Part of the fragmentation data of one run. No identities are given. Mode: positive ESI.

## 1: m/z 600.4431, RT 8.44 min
1) 81.0318=151
2) 101.0933=43
3) 115.1109=500
4) 117.0909=201
5) 159.1414=43
6) 173.1525=1000
7) 174.1556=159
8) 175.1314=158
9) 176.1366=51
10) 185.1333=68
11) 193.1393=39
12) 214.1529=154
13) 231.1940=123
14) 232.1937=53
15) 233.1711=213
16) 234.1745=46
17) 243.1767=130
18) 249.2024=43
19) 251.1859=78
20) 273.1670=44
21) 289.2350=182
22) 291.2187=65
23) 348.2812=45
24) 369.2593=85
25) 371.2360=48
26) 387.2616=54
27) 405.3167=49
28) 427.2997=70
29) 429.2905=116
30) 430.2766=50
31) 445.3073=43
32) 485.3474=59
33) 487.3263=44
34) 488.3247=42
35) 505.3569=48
36) 561.3961=50

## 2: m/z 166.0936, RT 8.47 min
1) 108.0096=42
2) 124.0870=260
3) 125.0209=12
4) 125.0910=34
5) 166.0968=1000

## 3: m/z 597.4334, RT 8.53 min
1) 95.0891=29
2) 101.0630=47
3) 103.0475=36
4) 105.0635=25
5) 115.1112=56
6) 157.0976=37
7) 167.0643=44
8) 170.0326=36
9) 173.1528=109
10) 180.1319=66
11) 213.1136=47
12) 231.1932=65
13) 232.1991=26
14) 236.0554=45
15) 239.1421=28
16) 249.2125=29
17) 250.2050=36
18) 259.1031=39
19) 263.1510=30
20) 267.1868=29
21) 285.1317=38
22) 287.1049=40
23) 289.2471=40
24) 343.1868=46
25) 395.3623=30
26) 397.2688=25
27) 401.3510=45
28) 407.4121=37
29) 408.3180=56
30) 411.3802=49
31) 489.7939=31
32) 505.3329=28
33) 507.2534=26
34) 519.2208=33
35) 595.3750=70
36) 597.4312=1000

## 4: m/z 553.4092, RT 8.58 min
1) 95.0483=31
2) 113.0529=25
3) 162.1361=36
4) 167.0993=29
5) 195.1161=44
6) 197.1144=24
7) 211.1347=135
8) 215.1275=53
9) 223.0643=27
10) 229.2035=37
11) 239.0852=29
12) 277.1756=25
13) 279.1268=36
14) 280.1531=35
15) 295.2744=55
16) 298.3467=26
17) 299.1550=29
18) 312.1530=45
19) 313.2798=50
20) 337.1638=21
21) 351.1779=30
22) 353.2249=23
23) 371.1059=32
24) 385.1771=48
25) 385.9269=48
26) 421.3655=44
27) 435.2249=27
28) 443.3940=24
29) 455.2129=29
30) 523.2780=34
31) 550.6273=37
32) 551.3632=117
33) 551.4659=27
34) 551.4956=23
35) 551.6365=98
36) 553.4081=1000

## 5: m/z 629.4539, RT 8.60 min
1) 81.0323=39
2) 97.0659=43
3) 99.0801=43
4) 101.0949=54
5) 115.1119=617
6) 117.0909=268
7) 173.1523=1000
8) 174.1534=82
9) 175.1314=123
10) 185.1304=89
11) 191.1642=67
12) 193.1401=35
13) 214.1500=122
14) 231.1954=201
15) 232.1997=50
16) 233.1767=104
17) 243.1812=137
18) 249.2099=82
19) 255.1530=49
20) 272.1981=53
21) 291.2152=36
22) 301.2247=37
23) 307.2429=52
24) 311.2202=67
25) 347.2707=70
26) 369.2617=58
27) 371.2481=55
28) 387.2711=68
29) 427.2996=62
30) 429.2769=119
31) 445.3109=72
32) 485.3459=97
33) 487.3185=80
34) 543.3978=40
35) 627.4506=41
36) 629.4490=35

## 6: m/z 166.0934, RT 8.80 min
1) 124.0877=163
2) 125.0911=34
3) 166.0969=1000

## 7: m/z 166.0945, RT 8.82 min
1) 124.0868=156
2) 125.0713=27
3) 125.0900=16
4) 148.0833=26
5) 148.1034=19
6) 166.0967=1000

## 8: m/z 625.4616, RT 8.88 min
1) 95.0856=18
2) 97.0628=18
3) 115.0757=16
4) 117.0889=18
5) 124.0847=17
6) 167.0986=22
7) 177.1119=16
8) 225.9291=30
9) 234.1010=18
10) 248.9273=36
11) 288.9292=20
12) 290.9313=16
13) 291.9306=23
14) 316.9384=24
15) 329.1585=23
16) 331.2488=18
17) 333.9456=24
18) 339.0329=19
19) 345.2093=21
20) 373.9581=25
21) 380.2143=18
22) 390.1673=17
23) 393.9560=30
24) 395.3716=16
25) 396.9685=21
26) 415.0279=22
27) 423.3413=19
28) 426.2848=25
29) 427.2914=25
30) 457.0624=16
31) 589.5288=19
32) 622.0330=279
33) 622.4598=29
34) 623.0317=191
35) 623.4644=37
36) 625.4615=1000

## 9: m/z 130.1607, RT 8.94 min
1) 130.0864=153
2) 130.1215=41
3) 130.1581=1000

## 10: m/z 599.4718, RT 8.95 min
1) 317.1711=61
2) 411.3623=1000
3) 412.3643=290
4) 413.3700=67

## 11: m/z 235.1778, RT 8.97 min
1) 86.0976=159
2) 169.0238=40
3) 191.0137=59
4) 219.1459=46
5) 232.0997=21
6) 235.1779=1000

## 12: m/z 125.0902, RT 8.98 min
1) 107.0626=1000

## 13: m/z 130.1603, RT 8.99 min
1) 85.0408=176
2) 130.1586=1000

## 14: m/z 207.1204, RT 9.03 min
1) 136.0780=66
2) 149.0922=141
3) 151.0094=110
4) 165.1122=377
5) 166.0944=98
6) 207.1192=1000

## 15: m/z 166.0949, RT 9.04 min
1) 82.0307=20
2) 124.0873=267
3) 125.0660=11
4) 125.0816=19
5) 147.0879=12
6) 166.0967=1000

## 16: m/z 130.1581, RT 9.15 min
1) 85.0388=103
2) 86.1024=152
3) 130.1578=1000

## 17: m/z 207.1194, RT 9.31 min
1) 84.0455=111
2) 124.0860=653
3) 130.0271=251
4) 150.0661=203
5) 165.1156=1000
6) 167.0796=314

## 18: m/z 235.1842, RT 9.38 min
1) 86.0957=1000
2) 104.0112=267
3) 191.0190=356
4) 193.1089=267

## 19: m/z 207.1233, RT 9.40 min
1) 124.0884=108
2) 147.0560=108
3) 148.0873=104
4) 149.0776=22
5) 150.0168=143
6) 165.0867=106
7) 165.1104=331
8) 166.0985=370
9) 173.9375=39
10) 207.1215=1000

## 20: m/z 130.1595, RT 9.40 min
1) 130.0605=120
2) 130.1579=1000
3) 130.4649=39

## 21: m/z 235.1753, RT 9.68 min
1) 86.0987=1000
2) 87.9779=117
3) 105.0025=150
4) 122.0184=136
5) 166.0584=122
6) 190.0192=92
7) 191.0073=125

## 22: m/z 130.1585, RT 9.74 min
1) 130.0583=127
2) 130.0928=82
3) 130.1575=1000

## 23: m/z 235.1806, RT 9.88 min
1) 86.0985=257
2) 87.1021=77
3) 168.0358=64
4) 169.0304=30
5) 176.1227=77
6) 190.0204=88
7) 191.0234=45
8) 193.0327=72
9) 212.9577=43
10) 235.1772=1000

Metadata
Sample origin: Homo sapiens
MS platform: maXis
Preparation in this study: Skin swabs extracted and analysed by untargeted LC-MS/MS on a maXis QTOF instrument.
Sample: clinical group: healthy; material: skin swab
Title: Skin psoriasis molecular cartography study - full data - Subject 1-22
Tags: Skin, Psoriasis
